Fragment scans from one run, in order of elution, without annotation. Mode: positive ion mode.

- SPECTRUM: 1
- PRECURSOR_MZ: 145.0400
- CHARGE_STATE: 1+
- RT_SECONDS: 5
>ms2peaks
56.965, 49
84.960, 999
85.963, 27
97.007, 74
99.044, 24
102.970, 281
120.981, 173
121.966, 67
122.019, 839
134.012, 21
138.991, 23
$$$$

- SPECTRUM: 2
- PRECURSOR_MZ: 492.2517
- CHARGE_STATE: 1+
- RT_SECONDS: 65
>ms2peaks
70.065, 999
105.111, 45
127.087, 575
146.815, 53
149.994, 54
155.081, 222
198.801, 63
227.095, 60
322.266, 59
327.781, 52
$$$$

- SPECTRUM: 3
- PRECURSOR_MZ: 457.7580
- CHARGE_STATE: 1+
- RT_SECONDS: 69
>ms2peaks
70.065, 999
71.069, 66
98.060, 264
126.055, 270
127.086, 111
129.102, 104
147.076, 64
155.082, 81
186.124, 55
195.113, 93
244.129, 152
312.680, 31
361.206, 105
409.733, 87
$$$$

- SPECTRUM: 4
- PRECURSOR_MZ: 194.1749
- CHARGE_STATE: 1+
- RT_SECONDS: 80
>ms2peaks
58.066, 332
59.050, 25
73.065, 31
103.039, 26
107.049, 63
128.951, 31
135.044, 999
136.047, 33
138.066, 36
142.977, 23
149.060, 67
170.973, 93
176.971, 41
188.925, 39
$$$$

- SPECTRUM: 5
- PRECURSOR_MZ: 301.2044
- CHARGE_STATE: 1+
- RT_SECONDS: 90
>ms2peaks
70.065, 37
89.060, 999
90.063, 77
133.086, 522
134.090, 66
177.112, 139
195.123, 29
283.175, 297
284.178, 73
$$$$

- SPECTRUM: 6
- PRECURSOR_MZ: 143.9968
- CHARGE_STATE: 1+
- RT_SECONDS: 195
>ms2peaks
56.965, 104
70.013, 50
79.018, 352
84.960, 999
88.023, 310
97.008, 56
97.028, 23
98.060, 24
102.970, 305
120.024, 81
120.981, 197
121.966, 57
122.019, 433
134.012, 46
$$$$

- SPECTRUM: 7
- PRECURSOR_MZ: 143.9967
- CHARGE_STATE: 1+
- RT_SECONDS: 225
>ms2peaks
56.965, 125
60.958, 22
70.013, 94
79.018, 729
84.960, 999
88.023, 640
97.008, 62
97.028, 62
102.970, 294
120.024, 92
120.981, 149
121.966, 90
122.019, 450
134.012, 43
$$$$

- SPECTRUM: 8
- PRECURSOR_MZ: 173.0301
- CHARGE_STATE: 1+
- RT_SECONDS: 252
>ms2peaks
90.903, 29
99.003, 92
122.019, 610
125.961, 39
130.967, 49
132.004, 140
148.977, 134
149.941, 73
150.014, 999
$$$$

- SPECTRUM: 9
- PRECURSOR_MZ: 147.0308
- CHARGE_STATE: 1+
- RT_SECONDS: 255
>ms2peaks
64.012, 25
64.928, 54
83.013, 64
83.049, 36
84.960, 223
92.018, 29
97.007, 40
102.970, 35
120.980, 35
122.019, 211
123.023, 38
123.964, 592
124.015, 999
142.026, 170
$$$$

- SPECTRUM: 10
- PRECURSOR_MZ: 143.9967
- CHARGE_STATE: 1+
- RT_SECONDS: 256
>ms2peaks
56.965, 167
70.013, 90
79.018, 999
81.014, 29
84.960, 668
88.023, 799
97.008, 41
97.028, 52
102.970, 190
120.024, 50
120.981, 117
121.966, 95
122.019, 350
134.012, 32
$$$$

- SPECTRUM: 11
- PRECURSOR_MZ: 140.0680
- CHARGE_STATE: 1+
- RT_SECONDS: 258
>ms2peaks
56.965, 883
74.097, 605
81.034, 27
85.076, 26
97.029, 48
97.991, 50
98.984, 41
109.028, 54
112.087, 28
114.089, 58
116.002, 48
116.966, 29
116.973, 72
140.068, 999
$$$$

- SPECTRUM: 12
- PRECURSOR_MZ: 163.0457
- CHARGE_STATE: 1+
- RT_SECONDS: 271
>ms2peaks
80.945, 47
84.960, 401
98.956, 31
100.024, 89
102.970, 109
105.033, 346
113.963, 106
116.966, 271
120.981, 35
130.065, 44
132.081, 184
139.982, 569
140.030, 999
163.046, 511
$$$$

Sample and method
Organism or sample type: Homo sapiens
MS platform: Q Exactive
Preparation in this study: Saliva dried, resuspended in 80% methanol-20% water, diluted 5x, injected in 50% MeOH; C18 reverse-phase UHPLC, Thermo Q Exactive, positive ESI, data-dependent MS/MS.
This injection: material: saliva; extract: 80% methanol; time: 16:00 h
Project: SEED - Saliva Dataset
Tags: saliva, human, SEED
